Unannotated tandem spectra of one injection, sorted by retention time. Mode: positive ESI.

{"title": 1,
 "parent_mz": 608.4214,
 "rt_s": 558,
 "peaks": [[46.956, 14], [106.855, 16], [121.099, 15], [129.989, 16], [135.019, 14], [158.961, 14], [204.176, 15], [265.961, 24], [280.261, 16], [284.293, 15], [348.227, 25], [349.233, 15], [455.328, 15], [500.171, 16], [589.414, 19], [589.734, 30], [605.467, 21], [608.418, 100]]}

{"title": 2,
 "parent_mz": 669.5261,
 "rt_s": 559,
 "peaks": [[129.991, 19], [162.128, 14], [197.978, 23], [226.954, 20], [255.157, 14], [265.963, 24], [283.261, 24], [311.293, 20], [351.179, 15], [385.237, 20], [593.168, 16], [666.724, 16], [666.795, 17], [667.117, 51], [667.467, 41], [667.544, 19], [667.798, 43], [669.523, 100]]}

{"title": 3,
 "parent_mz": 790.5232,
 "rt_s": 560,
 "peaks": [[226.951, 24], [265.963, 7], [286.873, 6], [362.935, 10], [403.256, 6], [430.920, 8], [620.410, 6], [744.811, 6], [756.530, 100], [757.028, 68], [757.534, 42], [758.027, 10], [758.534, 7], [759.002, 5], [787.580, 7], [788.067, 6], [788.584, 9], [788.617, 7]]}

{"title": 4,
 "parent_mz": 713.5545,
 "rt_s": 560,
 "peaks": [[116.897, 11], [238.958, 10], [265.965, 12], [272.971, 10], [359.138, 12], [364.156, 12], [401.233, 10], [403.245, 13], [427.246, 11], [429.259, 18], [431.278, 12], [460.315, 14], [573.400, 10], [583.871, 10], [709.566, 11], [711.532, 27], [711.588, 17], [713.553, 100]]}

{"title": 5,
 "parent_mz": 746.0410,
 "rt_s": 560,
 "peaks": [[73.983, 14], [226.953, 32], [227.963, 13], [265.964, 15], [270.038, 15], [337.105, 15], [339.036, 13], [506.398, 14], [689.946, 14], [709.371, 27], [715.016, 15], [720.504, 16], [724.829, 13], [733.861, 13], [742.562, 21], [743.548, 100], [744.046, 19], [744.203, 13]]}

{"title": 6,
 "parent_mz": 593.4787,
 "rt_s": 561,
 "peaks": [[151.003, 13], [158.966, 21], [226.946, 14], [253.880, 13], [297.211, 14], [313.193, 14], [413.236, 17], [571.963, 17], [589.173, 15], [589.733, 20], [589.767, 14], [590.074, 28], [590.352, 18], [590.397, 31], [590.733, 13], [591.086, 13], [591.468, 21], [593.474, 100]]}

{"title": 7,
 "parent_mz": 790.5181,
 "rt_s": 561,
 "peaks": [[226.948, 5], [265.960, 4], [294.935, 5], [332.397, 5], [430.916, 4], [447.910, 5], [526.450, 4], [756.018, 4], [756.527, 100], [756.656, 5], [757.028, 85], [757.529, 35], [758.029, 20], [758.534, 5], [759.034, 5], [768.084, 4], [786.535, 9], [787.576, 11]]}

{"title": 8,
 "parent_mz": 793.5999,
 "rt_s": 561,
 "peaks": [[217.126, 7], [226.952, 10], [308.099, 6], [361.235, 6], [401.236, 6], [430.934, 8], [482.326, 9], [756.525, 100], [756.782, 6], [757.025, 94], [757.282, 8], [757.534, 41], [757.884, 9], [758.029, 33], [758.530, 11], [763.980, 9], [790.570, 12], [793.600, 46]]}

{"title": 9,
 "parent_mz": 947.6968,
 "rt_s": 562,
 "peaks": [[73.004, 15], [158.968, 39], [197.778, 15], [226.950, 44], [265.967, 17], [266.971, 14], [683.570, 14], [725.993, 14], [739.515, 14], [756.396, 14], [903.946, 14], [943.682, 17], [943.812, 15], [944.694, 35], [945.673, 26], [945.728, 21], [945.878, 21], [947.696, 100]]}

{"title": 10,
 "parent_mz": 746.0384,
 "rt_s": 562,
 "peaks": [[115.110, 19], [158.962, 23], [173.154, 42], [185.130, 19], [214.163, 19], [226.950, 29], [265.965, 31], [272.195, 24], [304.966, 22], [307.220, 20], [432.278, 22], [573.889, 20], [709.376, 22], [714.528, 23], [742.549, 28], [743.542, 100], [744.051, 41], [746.038, 25]]}

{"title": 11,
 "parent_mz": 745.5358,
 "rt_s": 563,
 "peaks": [[116.116, 17], [158.965, 24], [173.154, 45], [185.133, 17], [226.954, 34], [231.194, 19], [243.183, 18], [265.962, 28], [337.106, 58], [369.261, 22], [389.243, 16], [401.948, 29], [709.389, 21], [725.856, 20], [741.529, 33], [741.996, 18], [742.552, 22], [743.548, 100]]}

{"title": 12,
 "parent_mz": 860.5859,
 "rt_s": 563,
 "peaks": [[129.992, 20], [158.964, 16], [175.957, 13], [211.135, 13], [221.973, 15], [226.952, 19], [235.146, 13], [265.960, 29], [437.305, 14], [482.295, 15], [690.436, 14], [756.525, 31], [757.034, 17], [792.594, 71], [793.604, 100], [794.599, 13], [847.643, 14], [857.671, 52]]}

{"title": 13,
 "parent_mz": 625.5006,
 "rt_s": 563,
 "peaks": [[161.023, 11], [193.985, 11], [211.100, 22], [219.047, 13], [288.935, 13], [311.314, 11], [313.207, 13], [317.185, 33], [331.318, 12], [354.132, 11], [371.263, 15], [411.354, 11], [509.440, 12], [536.086, 12], [561.392, 12], [623.493, 11], [623.950, 12], [625.499, 100]]}

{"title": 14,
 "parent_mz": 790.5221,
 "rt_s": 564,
 "peaks": [[158.959, 7], [226.955, 17], [267.157, 5], [362.918, 7], [381.299, 6], [430.917, 8], [469.920, 5], [521.399, 5], [583.482, 5], [756.529, 100], [757.032, 98], [757.527, 51], [757.747, 5], [758.037, 19], [758.531, 16], [759.065, 6], [787.566, 7], [788.073, 8]]}

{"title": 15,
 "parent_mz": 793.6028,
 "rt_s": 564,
 "peaks": [[226.952, 21], [232.977, 4], [485.293, 5], [720.456, 4], [739.258, 4], [756.528, 87], [756.709, 5], [756.799, 8], [757.029, 100], [757.530, 38], [758.031, 13], [758.534, 10], [758.998, 6], [759.048, 4], [759.544, 5], [790.594, 7], [791.539, 4], [793.592, 20]]}

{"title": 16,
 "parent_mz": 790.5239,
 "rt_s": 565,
 "peaks": [[226.951, 6], [265.964, 9], [304.981, 4], [362.920, 4], [430.917, 5], [475.306, 4], [747.689, 4], [748.799, 4], [756.527, 100], [757.031, 87], [757.531, 56], [758.033, 22], [758.527, 10], [759.037, 5], [760.116, 5], [787.568, 7], [788.074, 5], [788.577, 7]]}

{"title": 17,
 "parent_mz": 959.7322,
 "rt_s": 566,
 "peaks": [[91.046, 10], [171.075, 12], [191.118, 10], [226.948, 34], [265.964, 18], [270.983, 10], [312.166, 10], [472.298, 10], [545.301, 11], [552.308, 11], [561.422, 12], [681.480, 10], [756.562, 12], [932.176, 10], [955.694, 10], [956.682, 10], [957.733, 23], [959.732, 100]]}

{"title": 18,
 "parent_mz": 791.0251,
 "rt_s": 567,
 "peaks": [[158.963, 5], [226.953, 10], [265.958, 4], [352.898, 4], [362.928, 4], [531.345, 4], [673.497, 4], [756.528, 100], [757.031, 75], [757.531, 36], [758.036, 23], [758.522, 6], [759.038, 4], [759.561, 3], [759.614, 4], [787.572, 4], [788.574, 8], [789.054, 4]]}

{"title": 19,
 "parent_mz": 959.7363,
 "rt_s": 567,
 "peaks": [[204.067, 11], [226.956, 43], [265.958, 15], [270.994, 12], [329.231, 11], [360.877, 12], [415.239, 12], [430.380, 11], [537.906, 16], [573.452, 14], [643.393, 15], [646.382, 12], [699.511, 11], [907.048, 14], [956.169, 11], [956.698, 14], [957.728, 12], [959.733, 100]]}

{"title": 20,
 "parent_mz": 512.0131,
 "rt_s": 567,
 "peaks": [[129.992, 19], [135.007, 19], [175.040, 17], [188.153, 17], [226.949, 16], [243.948, 18], [269.039, 17], [311.938, 15], [369.220, 16], [453.770, 19], [453.885, 16], [456.834, 17], [469.367, 19], [472.976, 17], [478.711, 17], [487.918, 16], [509.229, 16], [512.015, 100]]}

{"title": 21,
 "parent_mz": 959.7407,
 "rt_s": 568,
 "peaks": [[226.953, 46], [265.959, 26], [285.148, 12], [287.190, 11], [326.986, 11], [347.210, 11], [362.929, 21], [430.908, 20], [445.252, 13], [510.357, 12], [566.914, 14], [593.511, 12], [884.996, 13], [955.711, 23], [956.123, 12], [956.734, 14], [957.697, 15], [959.734, 100]]}

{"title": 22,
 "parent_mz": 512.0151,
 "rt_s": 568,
 "peaks": [[134.996, 11], [158.963, 15], [174.013, 16], [175.033, 17], [175.059, 16], [175.141, 14], [200.955, 14], [220.028, 15], [226.955, 26], [237.966, 12], [243.953, 13], [321.204, 11], [374.055, 11], [376.077, 15], [413.337, 11], [509.233, 13], [510.379, 13], [512.014, 100]]}

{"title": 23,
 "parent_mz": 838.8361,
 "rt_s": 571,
 "peaks": [[111.977, 7], [158.963, 47], [201.117, 7], [226.951, 100], [265.961, 15], [294.932, 9], [362.923, 32], [430.914, 32], [443.288, 10], [498.896, 10], [597.916, 8], [756.521, 13], [757.020, 17], [834.613, 7], [835.633, 7], [836.115, 7], [836.591, 8], [837.078, 9]]}

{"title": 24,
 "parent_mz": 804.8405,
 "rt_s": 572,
 "peaks": [[129.990, 21], [190.970, 18], [213.929, 17], [226.952, 100], [265.959, 26], [313.266, 17], [362.922, 29], [430.912, 47], [469.927, 25], [634.877, 19], [688.424, 18], [773.075, 20], [785.521, 17], [787.511, 16], [802.234, 27], [802.577, 25], [802.622, 21], [803.077, 26]]}

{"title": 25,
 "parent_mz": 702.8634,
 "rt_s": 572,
 "peaks": [[112.046, 8], [135.148, 6], [158.965, 31], [198.974, 7], [226.951, 100], [229.008, 6], [230.926, 9], [239.163, 8], [294.939, 12], [336.123, 7], [361.262, 7], [362.923, 15], [365.158, 9], [378.234, 7], [381.191, 6], [699.225, 7], [699.496, 7], [700.477, 7]]}

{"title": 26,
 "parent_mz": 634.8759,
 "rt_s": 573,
 "peaks": [[90.976, 9], [142.937, 9], [158.964, 64], [226.949, 100], [227.851, 8], [227.968, 10], [243.932, 8], [255.250, 10], [300.968, 9], [311.300, 10], [323.191, 10], [362.922, 8], [378.080, 9], [453.321, 9], [475.418, 8], [489.323, 10], [505.309, 9], [608.769, 8]]}

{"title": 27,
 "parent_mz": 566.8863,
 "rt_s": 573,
 "peaks": [[90.978, 21], [98.895, 11], [141.117, 14], [158.966, 42], [191.071, 11], [226.953, 100], [226.984, 13], [227.951, 17], [249.168, 15], [259.227, 13], [283.271, 12], [310.307, 18], [311.308, 12], [312.355, 11], [359.156, 11], [362.931, 11], [367.132, 13], [430.053, 11]]}

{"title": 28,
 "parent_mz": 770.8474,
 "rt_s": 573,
 "peaks": [[226.952, 100], [262.253, 7], [294.946, 15], [362.925, 63], [363.925, 8], [364.936, 9], [401.932, 7], [430.912, 46], [478.836, 6], [498.901, 14], [563.839, 6], [566.882, 21], [567.902, 6], [590.551, 11], [634.874, 12], [701.540, 7], [767.600, 7], [768.529, 10]]}

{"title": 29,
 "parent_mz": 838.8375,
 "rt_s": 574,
 "peaks": [[83.933, 5], [91.014, 5], [131.871, 5], [158.965, 32], [226.951, 100], [227.954, 8], [294.939, 6], [300.951, 6], [362.924, 22], [430.916, 23], [437.211, 5], [529.329, 6], [610.847, 5], [684.460, 5], [732.002, 7], [768.036, 5], [803.581, 6], [835.580, 7]]}

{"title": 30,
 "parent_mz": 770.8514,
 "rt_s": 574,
 "peaks": [[90.976, 8], [140.984, 6], [158.964, 56], [199.216, 6], [226.951, 100], [230.935, 6], [245.221, 6], [262.250, 13], [294.941, 6], [328.039, 6], [362.925, 29], [430.922, 16], [633.449, 6], [653.494, 6], [729.546, 6], [735.040, 6], [746.704, 7], [753.512, 7]]}

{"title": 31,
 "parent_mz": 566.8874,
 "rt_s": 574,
 "peaks": [[50.964, 8], [63.078, 10], [90.976, 11], [129.985, 8], [141.964, 8], [158.963, 74], [161.018, 7], [198.857, 9], [204.909, 8], [226.950, 100], [227.951, 12], [296.987, 8], [320.868, 8], [362.922, 12], [377.241, 8], [430.338, 8], [430.918, 8], [565.384, 9]]}

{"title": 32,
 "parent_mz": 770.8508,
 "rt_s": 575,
 "peaks": [[88.875, 5], [158.965, 57], [158.996, 5], [221.204, 6], [226.952, 100], [243.945, 5], [262.268, 5], [294.946, 11], [362.926, 33], [430.913, 18], [498.896, 7], [499.929, 5], [513.312, 6], [562.849, 6], [699.463, 5], [740.983, 6], [744.462, 5], [768.532, 5]]}

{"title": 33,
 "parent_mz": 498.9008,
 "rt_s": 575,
 "peaks": [[90.976, 10], [143.835, 8], [158.963, 76], [162.939, 36], [184.883, 13], [184.929, 12], [199.975, 9], [226.951, 100], [227.954, 10], [228.951, 15], [255.057, 11], [260.953, 13], [293.884, 8], [295.133, 14], [339.179, 13], [362.920, 9], [468.321, 7], [491.478, 9]]}

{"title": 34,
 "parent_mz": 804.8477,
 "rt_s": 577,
 "peaks": [[158.962, 9], [226.952, 100], [227.951, 5], [294.938, 9], [352.895, 5], [362.927, 35], [405.191, 5], [430.910, 66], [431.915, 6], [432.917, 5], [433.911, 5], [498.901, 22], [537.911, 6], [566.893, 14], [567.878, 5], [634.878, 17], [702.863, 14], [770.844, 5]]}

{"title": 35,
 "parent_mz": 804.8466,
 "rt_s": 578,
 "peaks": [[158.964, 14], [178.215, 5], [226.952, 100], [227.955, 8], [265.954, 6], [294.943, 11], [308.978, 5], [362.927, 34], [430.913, 33], [431.911, 6], [498.904, 16], [566.891, 24], [567.889, 5], [634.881, 10], [702.874, 14], [703.876, 6], [770.852, 5], [771.839, 6]]}

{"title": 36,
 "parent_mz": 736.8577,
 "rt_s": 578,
 "peaks": [[84.026, 4], [158.965, 19], [226.952, 100], [227.956, 7], [228.959, 6], [294.936, 7], [294.976, 4], [316.160, 4], [362.926, 39], [430.915, 41], [431.914, 6], [469.931, 6], [498.901, 14], [566.893, 15], [634.876, 12], [702.865, 8], [703.871, 4], [715.475, 4]]}

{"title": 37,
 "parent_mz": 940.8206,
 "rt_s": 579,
 "peaks": [[158.965, 13], [226.951, 100], [362.926, 26], [430.915, 32], [498.902, 29], [499.893, 6], [566.891, 14], [567.888, 7], [634.874, 18], [635.873, 7], [702.862, 13], [702.953, 7], [770.856, 17], [804.887, 6], [838.844, 13], [906.826, 9], [907.844, 6], [938.497, 6]]}

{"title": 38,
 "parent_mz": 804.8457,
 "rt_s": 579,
 "peaks": [[90.977, 7], [158.963, 22], [226.950, 100], [227.952, 9], [265.959, 8], [294.940, 19], [362.923, 48], [364.927, 8], [430.911, 49], [498.897, 10], [566.891, 15], [567.887, 9], [634.875, 9], [702.860, 23], [702.907, 10], [742.013, 7], [770.852, 9], [776.055, 8]]}

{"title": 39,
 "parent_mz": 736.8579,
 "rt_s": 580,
 "peaks": [[158.964, 27], [174.941, 11], [176.913, 12], [226.951, 100], [264.939, 14], [265.954, 17], [294.934, 20], [330.060, 11], [362.925, 45], [363.924, 20], [430.917, 49], [498.906, 13], [554.390, 12], [566.886, 26], [624.807, 13], [660.848, 13], [702.874, 18], [704.015, 12]]}

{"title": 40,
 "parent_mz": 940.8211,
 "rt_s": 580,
 "peaks": [[158.962, 18], [226.951, 100], [265.967, 23], [308.796, 16], [318.083, 14], [325.854, 15], [352.906, 15], [362.923, 45], [430.907, 53], [431.932, 18], [484.218, 14], [498.898, 18], [498.952, 14], [566.888, 18], [634.874, 33], [872.152, 15], [876.798, 16], [879.492, 17]]}

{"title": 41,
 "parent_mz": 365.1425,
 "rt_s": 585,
 "peaks": [[102.004, 72], [181.085, 51], [202.853, 54], [206.089, 73], [236.909, 55], [250.863, 59], [262.862, 56], [266.741, 72], [285.817, 55], [292.723, 54], [300.211, 54], [302.150, 52], [302.804, 52], [307.190, 51], [317.126, 57], [344.850, 67], [363.218, 67], [363.249, 100]]}

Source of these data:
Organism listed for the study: Homo sapiens
Instrument: maXis
Preparation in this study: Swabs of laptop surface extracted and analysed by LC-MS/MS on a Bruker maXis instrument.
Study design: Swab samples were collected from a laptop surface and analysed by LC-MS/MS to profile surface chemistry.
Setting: laptop surface
Material: laptop surface swab
Project: laptop v3
